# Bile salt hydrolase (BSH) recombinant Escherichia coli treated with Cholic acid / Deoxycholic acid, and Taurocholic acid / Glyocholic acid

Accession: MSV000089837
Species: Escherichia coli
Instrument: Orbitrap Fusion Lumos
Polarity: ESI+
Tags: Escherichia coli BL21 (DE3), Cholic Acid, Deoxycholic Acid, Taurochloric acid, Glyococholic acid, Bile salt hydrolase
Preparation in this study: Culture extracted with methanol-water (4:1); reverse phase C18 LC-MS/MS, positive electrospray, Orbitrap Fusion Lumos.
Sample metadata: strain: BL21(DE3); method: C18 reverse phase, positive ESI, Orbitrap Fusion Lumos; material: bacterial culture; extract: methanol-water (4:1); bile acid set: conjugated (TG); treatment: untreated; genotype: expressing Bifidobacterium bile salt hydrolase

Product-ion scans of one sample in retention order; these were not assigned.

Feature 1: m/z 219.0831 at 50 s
62.982, 7 / 84.081, 2 / 86.993, 4 / 159.050, 48 / 177.061, 26 / 202.056, 3 / 219.083, 100

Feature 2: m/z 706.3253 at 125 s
181.098, 11 / 199.109, 10 / 231.099, 15 / 282.146, 18 / 429.200, 13 / 518.248, 100 / 599.270, 14 / 617.281, 18 / 688.318, 15 / 706.329, 79

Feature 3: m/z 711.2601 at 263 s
167.082, 33 / 227.104, 29 / 296.126, 70 / 321.158, 36 / 344.184, 60 / 413.206, 67 / 478.196, 38 / 595.276, 92 / 613.286, 70 / 711.264, 100

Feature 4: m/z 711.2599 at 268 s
167.082, 36 / 227.104, 31 / 296.126, 72 / 321.157, 39 / 344.183, 58 / 413.205, 73 / 478.196, 41 / 595.276, 90 / 613.286, 67 / 711.263, 100

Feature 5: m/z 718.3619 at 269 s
171.114, 19 / 181.098, 44 / 199.109, 25 / 294.183, 22 / 441.237, 19 / 482.264, 56 / 500.274, 36 / 530.285, 100 / 629.318, 25 / 718.366, 63

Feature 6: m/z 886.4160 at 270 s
199.108, 9 / 227.103, 13 / 324.155, 23 / 409.245, 9 / 437.240, 12 / 551.283, 7 / 635.304, 11 / 653.314, 22 / 670.341, 100 / 886.416, 97

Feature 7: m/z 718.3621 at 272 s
181.098, 41 / 199.109, 25 / 294.183, 21 / 369.179, 15 / 441.237, 18 / 482.263, 50 / 500.274, 39 / 530.285, 100 / 629.317, 23 / 718.366, 60

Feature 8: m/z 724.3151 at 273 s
120.081, 24 / 167.082, 14 / 185.093, 19 / 217.083, 18 / 253.120, 15 / 437.206, 100 / 508.243, 20 / 601.265, 21 / 619.276, 36 / 724.319, 96

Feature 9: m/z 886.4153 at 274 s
227.103, 12 / 324.155, 22 / 409.245, 9 / 437.240, 12 / 522.220, 7 / 551.283, 7 / 635.304, 10 / 653.314, 19 / 670.341, 100 / 886.416, 91

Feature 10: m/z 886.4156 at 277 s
199.108, 8 / 227.103, 12 / 324.155, 22 / 409.245, 8 / 437.240, 12 / 522.220, 7 / 635.304, 10 / 653.314, 21 / 670.341, 100 / 886.415, 90

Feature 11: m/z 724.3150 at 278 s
120.081, 25 / 167.082, 13 / 185.093, 18 / 217.083, 16 / 253.120, 14 / 437.206, 100 / 508.243, 20 / 601.265, 20 / 619.276, 36 / 724.319, 100

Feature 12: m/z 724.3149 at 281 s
120.081, 19 / 185.093, 14 / 217.083, 14 / 253.119, 11 / 314.151, 11 / 437.205, 79 / 508.243, 16 / 601.265, 16 / 619.276, 31 / 724.319, 100

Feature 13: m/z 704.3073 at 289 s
102.038, 4 / 158.061, 8 / 216.099, 2 / 221.075, 4 / 249.070, 2 / 249.107, 18 / 277.102, 11 / 331.163, 4 / 428.216, 18 / 704.311, 100

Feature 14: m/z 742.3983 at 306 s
155.082, 11 / 284.125, 16 / 369.215, 6 / 383.195, 10 / 397.210, 12 / 468.284, 7 / 496.279, 10 / 595.349, 5 / 643.333, 3 / 742.402, 100

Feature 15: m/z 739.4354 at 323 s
169.134, 16 / 197.129, 10 / 213.161, 7 / 226.120, 26 / 310.214, 9 / 314.136, 7 / 331.163, 100 / 409.283, 9 / 527.286, 51 / 739.439, 71

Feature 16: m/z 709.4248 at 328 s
169.134, 14 / 197.129, 7 / 213.161, 8 / 226.120, 16 / 284.126, 9 / 301.152, 100 / 310.214, 9 / 409.283, 10 / 497.275, 53 / 709.428, 53

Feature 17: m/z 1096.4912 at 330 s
357.213, 17 / 369.141, 19 / 483.184, 22 / 500.210, 16 / 594.216, 15 / 611.242, 74 / 723.258, 19 / 740.285, 100 / 851.317, 28 / 868.344, 67

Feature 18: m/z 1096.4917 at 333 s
357.214, 17 / 369.141, 19 / 483.184, 23 / 500.210, 16 / 594.216, 14 / 611.242, 76 / 723.258, 19 / 740.285, 100 / 851.317, 30 / 868.344, 67

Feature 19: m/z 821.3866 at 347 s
226.118, 8 / 323.171, 9 / 328.166, 4 / 410.204, 4 / 428.214, 12 / 430.230, 11 / 527.283, 100 / 617.276, 6 / 704.307, 4 / 821.386, 80

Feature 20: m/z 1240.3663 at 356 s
201.123, 5 / 670.231, 7 / 816.300, 6 / 881.293, 6 / 979.270, 6 / 1044.412, 8 / 1094.296, 11 / 1124.378, 6 / 1142.389, 46 / 1240.366, 100

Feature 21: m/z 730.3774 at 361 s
199.109, 12 / 217.135, 29 / 227.104, 24 / 245.114, 70 / 245.130, 15 / 316.152, 81 / 486.274, 17 / 489.237, 62 / 560.275, 90 / 730.381, 100

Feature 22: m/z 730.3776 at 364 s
171.114, 10 / 217.135, 29 / 227.104, 16 / 245.114, 100 / 245.130, 13 / 316.152, 53 / 486.274, 23 / 489.237, 88 / 560.275, 63 / 730.381, 96

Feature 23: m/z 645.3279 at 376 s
86.096, 27 / 104.053, 24 / 217.137, 27 / 340.133, 62 / 343.198, 26 / 425.222, 39 / 453.217, 31 / 510.238, 21 / 627.318, 21 / 645.333, 100

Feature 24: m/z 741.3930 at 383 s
120.081, 5 / 155.082, 11 / 183.150, 8 / 230.115, 13 / 337.225, 11 / 365.220, 7 / 415.221, 18 / 484.294, 12 / 512.289, 11 / 741.397, 100

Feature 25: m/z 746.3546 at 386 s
84.081, 3 / 129.103, 3 / 147.114, 3 / 167.082, 3 / 217.135, 14 / 226.156, 5 / 244.167, 18 / 259.076, 3 / 682.360, 20 / 746.358, 100

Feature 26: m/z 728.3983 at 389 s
127.087, 8 / 155.082, 16 / 183.150, 13 / 217.135, 7 / 330.204, 6 / 337.225, 21 / 365.220, 13 / 484.279, 53 / 514.290, 6 / 728.402, 100

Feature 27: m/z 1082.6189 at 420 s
309.200, 3 / 622.346, 3 / 640.357, 3 / 853.486, 7 / 854.489, 16 / 855.491, 27 / 867.483, 6 / 868.486, 11 / 1064.606, 4 / 1082.618, 100

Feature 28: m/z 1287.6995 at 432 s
199.108, 6 / 217.134, 6 / 227.103, 14 / 229.155, 4 / 245.128, 4 / 344.182, 45 / 491.250, 4 / 530.298, 4 / 588.303, 39 / 758.408, 100

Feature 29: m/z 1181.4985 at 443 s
211.071, 6 / 243.134, 13 / 353.146, 8 / 356.218, 6 / 482.188, 9 / 629.242, 77 / 727.218, 100 / 826.287, 11 / 1083.521, 33 / 1181.497, 76

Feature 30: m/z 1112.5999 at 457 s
120.081, 9 / 217.133, 10 / 342.181, 9 / 455.265, 14 / 472.292, 7 / 583.324, 23 / 682.392, 6 / 781.461, 31 / 914.462, 77 / 1112.599, 100

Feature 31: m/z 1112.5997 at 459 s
120.081, 9 / 217.134, 9 / 342.181, 10 / 455.266, 13 / 472.292, 7 / 583.325, 24 / 682.393, 6 / 781.461, 30 / 914.463, 75 / 1112.600, 100

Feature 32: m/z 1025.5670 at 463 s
120.081, 13 / 217.134, 12 / 456.269, 12 / 583.324, 11 / 584.328, 21 / 585.330, 17 / 782.464, 19 / 783.467, 42 / 828.433, 41 / 829.436, 100

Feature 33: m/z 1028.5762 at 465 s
120.081, 7 / 217.133, 6 / 584.327, 10 / 585.330, 12 / 783.467, 12 / 784.469, 19 / 828.433, 9 / 829.436, 27 / 830.439, 48 / 1028.576, 100

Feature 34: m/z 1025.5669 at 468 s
120.081, 15 / 217.134, 14 / 456.269, 12 / 583.324, 11 / 584.327, 23 / 585.330, 20 / 782.464, 22 / 783.467, 43 / 828.433, 43 / 829.436, 100

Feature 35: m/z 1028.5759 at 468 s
120.081, 7 / 584.327, 9 / 585.330, 11 / 586.333, 7 / 783.467, 12 / 784.470, 19 / 828.433, 9 / 829.436, 27 / 830.438, 46 / 1028.576, 100

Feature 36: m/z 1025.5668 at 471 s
120.081, 14 / 217.133, 13 / 456.269, 13 / 583.324, 11 / 584.327, 23 / 585.330, 20 / 782.463, 19 / 783.466, 42 / 828.433, 44 / 829.435, 100

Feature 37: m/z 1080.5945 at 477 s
183.149, 5 / 308.197, 7 / 409.245, 6 / 537.304, 5 / 620.341, 7 / 638.351, 11 / 765.414, 5 / 852.483, 55 / 866.462, 25 / 1080.593, 100

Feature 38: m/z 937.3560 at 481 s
230.114, 71 / 241.082, 14 / 269.077, 24 / 329.182, 26 / 380.109, 15 / 398.120, 60 / 496.096, 33 / 581.186, 15 / 609.180, 100 / 708.248, 92

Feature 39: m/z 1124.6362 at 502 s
120.081, 9 / 217.134, 11 / 245.129, 7 / 342.181, 10 / 455.266, 14 / 472.292, 8 / 583.324, 27 / 781.461, 33 / 926.499, 77 / 1124.636, 100

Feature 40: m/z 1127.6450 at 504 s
120.081, 7 / 584.327, 10 / 585.330, 9 / 782.464, 7 / 783.467, 12 / 784.469, 12 / 927.501, 6 / 928.504, 24 / 929.507, 44 / 1127.644, 100

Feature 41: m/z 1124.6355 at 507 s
120.081, 10 / 217.134, 12 / 342.181, 11 / 427.271, 8 / 455.265, 15 / 472.292, 9 / 583.324, 31 / 781.461, 37 / 926.499, 82 / 1124.635, 100

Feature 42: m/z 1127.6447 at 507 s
120.081, 6 / 584.328, 9 / 585.330, 10 / 782.464, 7 / 783.467, 12 / 784.470, 14 / 927.502, 7 / 928.505, 26 / 929.508, 47 / 1127.644, 100

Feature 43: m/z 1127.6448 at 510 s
120.081, 6 / 584.328, 10 / 585.330, 9 / 782.464, 6 / 783.467, 11 / 784.470, 12 / 927.501, 6 / 928.505, 23 / 929.507, 43 / 1127.645, 100

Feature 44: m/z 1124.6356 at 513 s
120.081, 9 / 217.134, 10 / 342.181, 11 / 455.265, 14 / 583.324, 25 / 781.461, 27 / 827.430, 13 / 880.529, 9 / 926.498, 61 / 1124.635, 100

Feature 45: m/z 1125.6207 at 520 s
120.081, 9 / 217.134, 12 / 245.129, 8 / 342.181, 10 / 455.265, 13 / 556.313, 8 / 584.308, 30 / 782.445, 26 / 927.483, 70 / 1125.622, 100

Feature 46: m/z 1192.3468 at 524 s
236.066, 29 / 337.114, 21 / 494.152, 27 / 563.174, 24 / 957.299, 39 / 975.310, 35 / 996.393, 21 / 1055.277, 38 / 1094.369, 52 / 1192.346, 100

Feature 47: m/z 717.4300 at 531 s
110.072, 19 / 166.062, 31 / 229.156, 40 / 251.152, 9 / 279.146, 30 / 376.200, 15 / 439.294, 22 / 489.284, 31 / 699.422, 9 / 717.433, 100

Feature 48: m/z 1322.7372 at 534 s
217.134, 5 / 298.176, 5 / 342.182, 5 / 397.245, 6 / 455.265, 7 / 472.292, 4 / 583.324, 18 / 827.430, 50 / 1078.630, 12 / 1322.735, 100

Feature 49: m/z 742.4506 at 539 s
86.097, 9 / 127.087, 8 / 155.082, 10 / 183.150, 24 / 211.145, 21 / 324.230, 9 / 441.310, 34 / 512.290, 12 / 625.374, 33 / 742.454, 100

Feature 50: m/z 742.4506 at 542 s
86.097, 9 / 127.087, 10 / 155.082, 12 / 183.150, 27 / 211.145, 27 / 324.230, 10 / 441.310, 38 / 512.290, 12 / 625.374, 32 / 742.454, 100

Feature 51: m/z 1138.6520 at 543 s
120.081, 6 / 217.134, 9 / 342.181, 9 / 455.265, 11 / 583.324, 20 / 827.430, 40 / 894.545, 23 / 924.415, 9 / 940.514, 12 / 1138.650, 100

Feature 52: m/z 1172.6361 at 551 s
120.081, 11 / 148.080, 8 / 148.085, 7 / 217.134, 7 / 342.181, 8 / 427.271, 8 / 583.324, 21 / 781.461, 30 / 974.498, 62 / 1172.633, 100

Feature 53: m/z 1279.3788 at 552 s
148.069, 30 / 148.079, 42 / 148.084, 39 / 466.157, 37 / 1044.331, 48 / 1062.342, 40 / 1083.424, 35 / 1142.309, 61 / 1181.401, 98 / 1279.378, 100

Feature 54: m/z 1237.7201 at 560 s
120.081, 7 / 217.134, 9 / 342.181, 6 / 427.270, 7 / 455.265, 10 / 583.324, 24 / 781.460, 20 / 1039.582, 48 / 1106.625, 6 / 1237.719, 100

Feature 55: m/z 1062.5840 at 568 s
308.197, 12 / 409.245, 15 / 519.293, 12 / 537.303, 24 / 620.340, 14 / 638.350, 61 / 834.472, 11 / 848.451, 55 / 852.482, 100 / 1044.572, 15

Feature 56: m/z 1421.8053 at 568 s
148.079, 4 / 245.128, 4 / 342.181, 5 / 397.245, 5 / 455.266, 6 / 486.271, 4 / 583.325, 17 / 926.499, 41 / 1078.630, 11 / 1421.804, 100

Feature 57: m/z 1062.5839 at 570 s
308.197, 13 / 538.306, 13 / 638.351, 18 / 639.354, 35 / 640.357, 30 / 849.455, 24 / 850.457, 51 / 853.486, 44 / 854.488, 100 / 1046.578, 23

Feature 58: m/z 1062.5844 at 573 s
308.197, 12 / 409.245, 14 / 519.293, 13 / 537.303, 21 / 620.340, 15 / 638.351, 57 / 834.472, 12 / 848.451, 55 / 852.483, 100 / 1044.573, 15

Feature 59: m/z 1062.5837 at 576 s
308.197, 12 / 391.235, 9 / 409.245, 15 / 519.293, 13 / 537.303, 24 / 620.340, 15 / 638.351, 58 / 848.451, 55 / 852.483, 100 / 1044.574, 14

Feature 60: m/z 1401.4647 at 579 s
466.157, 14 / 862.226, 14 / 975.311, 30 / 976.401, 38 / 1056.370, 18 / 1073.287, 24 / 1074.379, 100 / 1154.346, 24 / 1172.356, 66 / 1401.459, 26

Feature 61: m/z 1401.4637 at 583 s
148.079, 25 / 148.084, 23 / 878.424, 16 / 958.391, 20 / 975.311, 35 / 976.403, 30 / 1073.286, 25 / 1074.378, 100 / 1172.355, 62 / 1401.462, 17

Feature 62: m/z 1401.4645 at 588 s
148.078, 27 / 148.083, 25 / 666.272, 19 / 975.309, 34 / 976.404, 41 / 1073.288, 26 / 1074.379, 100 / 1154.347, 21 / 1172.356, 64 / 1401.465, 27

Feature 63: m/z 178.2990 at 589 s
58.013, 35 / 71.959, 35 / 82.966, 33 / 96.882, 32 / 97.067, 32 / 98.984, 52 / 103.958, 39 / 137.153, 40 / 159.964, 100

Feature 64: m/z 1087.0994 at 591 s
148.074, 16 / 148.079, 24 / 148.084, 25 / 227.102, 16 / 245.113, 20 / 332.145, 50 / 455.266, 17 / 583.323, 34 / 827.429, 34 / 914.462, 100

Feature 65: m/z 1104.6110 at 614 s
344.182, 14 / 436.076, 10 / 467.141, 16 / 663.094, 11 / 776.179, 29 / 875.248, 22 / 948.480, 16 / 990.544, 79 / 991.046, 100 / 1104.609, 45

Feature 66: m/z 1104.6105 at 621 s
344.182, 16 / 436.076, 13 / 467.141, 30 / 663.095, 17 / 776.179, 49 / 875.248, 30 / 948.480, 14 / 990.545, 81 / 991.046, 100 / 1104.609, 46

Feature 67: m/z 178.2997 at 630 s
98.984, 100 / 115.879, 47 / 121.020, 42 / 130.825, 45 / 133.141, 45 / 149.080, 41 / 151.124, 44 / 159.964, 75

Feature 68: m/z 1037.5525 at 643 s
148.080, 14 / 215.139, 13 / 283.129, 29 / 380.181, 22 / 391.234, 13 / 576.303, 23 / 594.314, 23 / 779.430, 31 / 823.419, 100 / 975.551, 15

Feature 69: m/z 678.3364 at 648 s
183.149, 54 / 211.144, 54 / 212.057, 15 / 258.062, 94 / 325.141, 100 / 326.207, 71 / 353.136, 77 / 450.189, 16 / 563.273, 42 / 678.336, 53

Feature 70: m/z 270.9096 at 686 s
57.070, 7 / 72.081, 3 / 95.085, 4 / 218.913, 6 / 240.232, 100 / 254.248, 12

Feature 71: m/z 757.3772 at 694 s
148.075, 8 / 148.081, 11 / 148.086, 8 / 148.091, 8 / 199.108, 12 / 227.102, 28 / 229.118, 8 / 267.134, 18 / 344.181, 100 / 414.202, 10

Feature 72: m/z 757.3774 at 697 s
199.108, 11 / 227.103, 24 / 229.118, 8 / 267.134, 11 / 326.172, 4 / 344.182, 100 / 414.203, 9 / 490.094, 4 / 588.270, 4 / 712.166, 4

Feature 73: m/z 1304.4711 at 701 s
230.114, 20 / 538.215, 26 / 649.246, 94 / 762.330, 22 / 765.234, 43 / 863.211, 51 / 878.318, 38 / 976.294, 100 / 977.386, 60 / 1075.363, 88

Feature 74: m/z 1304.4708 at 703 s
329.182, 16 / 538.215, 17 / 649.246, 65 / 762.330, 22 / 765.234, 38 / 863.211, 49 / 878.318, 29 / 976.295, 100 / 977.387, 50 / 1075.363, 80

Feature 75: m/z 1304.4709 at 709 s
538.215, 23 / 636.192, 18 / 649.247, 20 / 667.257, 47 / 765.234, 37 / 863.211, 37 / 878.319, 24 / 976.296, 100 / 977.387, 34 / 1075.363, 58

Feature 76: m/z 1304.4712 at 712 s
409.172, 17 / 538.215, 18 / 636.191, 19 / 667.257, 54 / 765.234, 35 / 863.211, 48 / 878.319, 25 / 976.295, 100 / 977.387, 43 / 1075.363, 55

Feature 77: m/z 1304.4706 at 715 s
329.182, 16 / 636.191, 17 / 649.247, 19 / 667.257, 46 / 765.234, 30 / 863.211, 41 / 878.318, 17 / 976.295, 100 / 977.386, 33 / 1075.363, 53

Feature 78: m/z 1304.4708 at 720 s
329.182, 17 / 649.246, 32 / 667.257, 28 / 747.223, 15 / 765.234, 15 / 863.210, 44 / 878.318, 16 / 976.294, 100 / 977.386, 21 / 1075.363, 72

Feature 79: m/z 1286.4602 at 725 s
148.078, 29 / 148.084, 25 / 391.161, 32 / 520.204, 28 / 649.247, 54 / 845.201, 34 / 860.307, 46 / 958.284, 100 / 959.375, 34 / 1057.352, 63

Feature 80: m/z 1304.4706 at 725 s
466.157, 19 / 520.204, 16 / 636.191, 16 / 649.246, 30 / 667.256, 18 / 747.223, 19 / 863.211, 49 / 976.295, 100 / 977.388, 18 / 1075.363, 68

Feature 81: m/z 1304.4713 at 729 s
329.182, 18 / 466.157, 20 / 520.204, 20 / 636.191, 22 / 649.247, 29 / 667.257, 29 / 747.224, 17 / 863.211, 50 / 976.295, 100 / 1075.364, 66

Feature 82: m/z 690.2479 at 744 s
126.022, 11 / 148.080, 8 / 317.226, 12 / 335.237, 50 / 353.248, 16 / 460.252, 37 / 478.262, 60 / 496.273, 100 / 514.283, 78 / 690.247, 9

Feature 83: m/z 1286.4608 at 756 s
148.075, 21 / 148.081, 31 / 148.092, 19 / 329.181, 23 / 466.156, 18 / 649.247, 25 / 845.200, 49 / 860.306, 19 / 958.284, 100 / 1057.351, 59

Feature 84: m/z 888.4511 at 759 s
148.063, 8 / 148.069, 11 / 148.074, 11 / 148.079, 18 / 148.085, 14 / 148.090, 9 / 229.155, 28 / 286.176, 9 / 383.229, 100 / 506.229, 7

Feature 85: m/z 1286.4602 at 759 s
230.113, 15 / 329.182, 14 / 466.157, 17 / 564.134, 28 / 618.180, 13 / 649.246, 39 / 845.200, 33 / 860.306, 18 / 958.284, 100 / 1057.353, 70

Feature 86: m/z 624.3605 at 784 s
148.068, 5 / 148.073, 6 / 148.079, 10 / 148.085, 7 / 148.091, 5 / 148.096, 4 / 229.155, 100 / 239.139, 4 / 283.129, 21 / 396.213, 4

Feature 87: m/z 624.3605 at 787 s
148.062, 3 / 148.067, 5 / 148.072, 5 / 148.077, 7 / 148.083, 9 / 148.089, 5 / 148.094, 4 / 229.155, 100 / 283.129, 20 / 396.214, 4

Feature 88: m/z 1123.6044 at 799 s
148.079, 18 / 148.085, 14 / 295.165, 47 / 314.187, 13 / 392.218, 31 / 472.240, 15 / 539.287, 68 / 583.324, 35 / 652.370, 100 / 780.430, 15

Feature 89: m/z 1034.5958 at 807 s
337.253, 36 / 338.256, 38 / 462.267, 71 / 463.271, 100 / 464.270, 39 / 465.268, 36 / 480.278, 30 / 481.281, 39 / 499.292, 34 / 1034.594, 27

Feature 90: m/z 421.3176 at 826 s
376.260, 11 / 377.263, 100

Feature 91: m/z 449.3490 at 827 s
74.096, 100 / 148.067, 5 / 148.072, 6 / 148.077, 11 / 148.083, 11 / 148.088, 7 / 148.093, 5 / 148.098, 4 / 376.259, 9 / 449.349, 26

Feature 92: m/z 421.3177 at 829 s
148.063, 10 / 148.068, 16 / 148.074, 17 / 148.079, 27 / 148.084, 26 / 148.090, 16 / 148.095, 14 / 148.099, 9 / 376.260, 12 / 377.263, 100

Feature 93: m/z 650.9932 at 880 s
128.053, 62 / 148.076, 4 / 148.081, 5 / 148.087, 4 / 148.092, 3 / 356.961, 100 / 374.972, 4 / 397.988, 3 / 650.993, 19

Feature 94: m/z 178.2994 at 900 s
55.005, 22 / 134.096, 96 / 144.141, 23 / 148.045, 25 / 148.084, 100 / 148.103, 32 / 149.120, 62 / 163.136, 48

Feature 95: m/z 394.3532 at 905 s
80.904, 15 / 99.979, 14 / 135.078, 14 / 188.787, 15 / 191.036, 15 / 195.123, 30 / 197.787, 15 / 344.734, 17 / 349.295, 100 / 394.352, 64

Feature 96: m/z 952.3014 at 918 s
185.092, 76 / 198.125, 82 / 305.286, 83 / 306.973, 96 / 337.156, 87 / 361.653, 82 / 366.279, 77 / 631.189, 94 / 662.150, 87 / 681.927, 100

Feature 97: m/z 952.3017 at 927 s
272.747, 83 / 340.666, 87 / 367.787, 97 / 399.146, 83 / 452.040, 98 / 511.522, 84 / 553.229, 89 / 596.238, 100 / 626.203, 81 / 688.632, 81

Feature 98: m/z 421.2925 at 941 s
79.924, 6 / 104.978, 6 / 150.914, 6 / 152.996, 5 / 190.987, 5 / 229.253, 6 / 322.273, 6 / 421.293, 100

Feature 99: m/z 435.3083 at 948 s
71.088, 5 / 83.991, 6 / 106.102, 6 / 181.904, 5 / 230.869, 5 / 241.046, 5 / 280.276, 4 / 301.188, 6 / 351.250, 5 / 435.308, 100

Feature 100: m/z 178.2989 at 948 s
121.088, 34 / 134.096, 100 / 148.063, 31 / 148.068, 46 / 148.073, 43 / 148.078, 72 / 148.084, 67 / 148.089, 45 / 148.094, 41 / 149.120, 80

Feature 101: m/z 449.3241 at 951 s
148.046, 7 / 148.055, 6 / 148.080, 29 / 388.307, 6 / 449.324, 100

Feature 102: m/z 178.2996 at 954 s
82.885, 13 / 83.889, 11 / 94.882, 11 / 113.150, 12 / 119.975, 12 / 121.088, 16 / 134.096, 100 / 135.104, 15 / 149.120, 45

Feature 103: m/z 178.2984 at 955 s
134.096, 100 / 148.066, 27 / 148.072, 30 / 148.077, 50 / 148.082, 52 / 148.088, 36 / 148.093, 34 / 148.098, 25 / 148.103, 19 / 149.120, 51

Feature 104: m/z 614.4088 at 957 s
184.155, 6 / 213.758, 6 / 260.959, 5 / 287.006, 8 / 357.067, 13 / 358.067, 6 / 421.998, 5 / 424.875, 6 / 572.277, 5 / 614.409, 100

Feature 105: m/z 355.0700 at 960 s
91.057, 65 / 92.973, 5 / 114.073, 24 / 179.901, 5 / 200.186, 6 / 268.978, 26 / 285.009, 49 / 303.020, 8 / 308.701, 5 / 355.070, 100

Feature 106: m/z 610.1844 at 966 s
91.057, 29 / 126.962, 11 / 167.055, 12 / 239.095, 32 / 268.978, 12 / 285.010, 24 / 299.062, 25 / 355.070, 100 / 418.994, 11 / 610.184, 41

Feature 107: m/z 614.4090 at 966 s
148.063, 7 / 148.068, 12 / 148.073, 16 / 148.079, 26 / 148.084, 21 / 148.089, 16 / 148.094, 11 / 148.100, 8 / 326.106, 10 / 614.409, 100

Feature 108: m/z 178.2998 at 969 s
134.096, 100 / 148.066, 18 / 148.071, 26 / 148.076, 46 / 148.082, 45 / 148.087, 31 / 148.093, 27 / 148.098, 23 / 149.120, 39 / 163.135, 18

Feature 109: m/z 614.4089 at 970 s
148.062, 5 / 148.067, 7 / 148.073, 6 / 148.078, 12 / 148.084, 11 / 148.089, 8 / 148.094, 6 / 148.100, 4 / 596.397, 5 / 614.409, 100

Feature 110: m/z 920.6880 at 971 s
148.064, 35 / 148.069, 47 / 148.074, 34 / 148.079, 91 / 148.084, 78 / 148.089, 53 / 148.094, 43 / 684.752, 26 / 903.668, 32 / 920.689, 100

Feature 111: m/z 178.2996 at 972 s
78.935, 13 / 112.842, 15 / 121.088, 24 / 121.870, 16 / 134.096, 100 / 145.927, 16 / 149.120, 48 / 163.135, 24 / 166.046, 14

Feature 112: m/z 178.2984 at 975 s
50.976, 12 / 82.086, 15 / 121.088, 17 / 122.967, 14 / 134.096, 100 / 149.120, 58 / 163.136, 27 / 169.992, 13

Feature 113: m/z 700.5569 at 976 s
89.060, 49 / 99.876, 24 / 115.052, 28 / 141.961, 25 / 232.885, 29 / 321.245, 28 / 345.875, 28 / 508.332, 27 / 683.532, 48 / 700.560, 100

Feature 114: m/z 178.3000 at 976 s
57.899, 13 / 59.897, 12 / 104.923, 13 / 121.088, 17 / 124.931, 12 / 134.096, 100 / 149.120, 41 / 163.135, 27

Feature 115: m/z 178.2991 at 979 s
53.957, 9 / 62.080, 9 / 69.018, 10 / 74.965, 11 / 78.036, 10 / 79.897, 10 / 121.089, 23 / 134.096, 100 / 149.120, 31

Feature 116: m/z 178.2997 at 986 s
88.955, 12 / 94.028, 13 / 121.088, 27 / 134.096, 100 / 149.120, 57 / 160.059, 11 / 163.135, 17

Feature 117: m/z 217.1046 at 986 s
69.074, 5 / 148.064, 6 / 148.068, 11 / 148.074, 11 / 148.079, 22 / 148.084, 20 / 148.090, 12 / 148.095, 9 / 148.100, 7 / 217.105, 100

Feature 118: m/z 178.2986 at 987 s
64.084, 14 / 64.997, 14 / 134.096, 100 / 148.080, 55 / 149.120, 59 / 163.135, 14
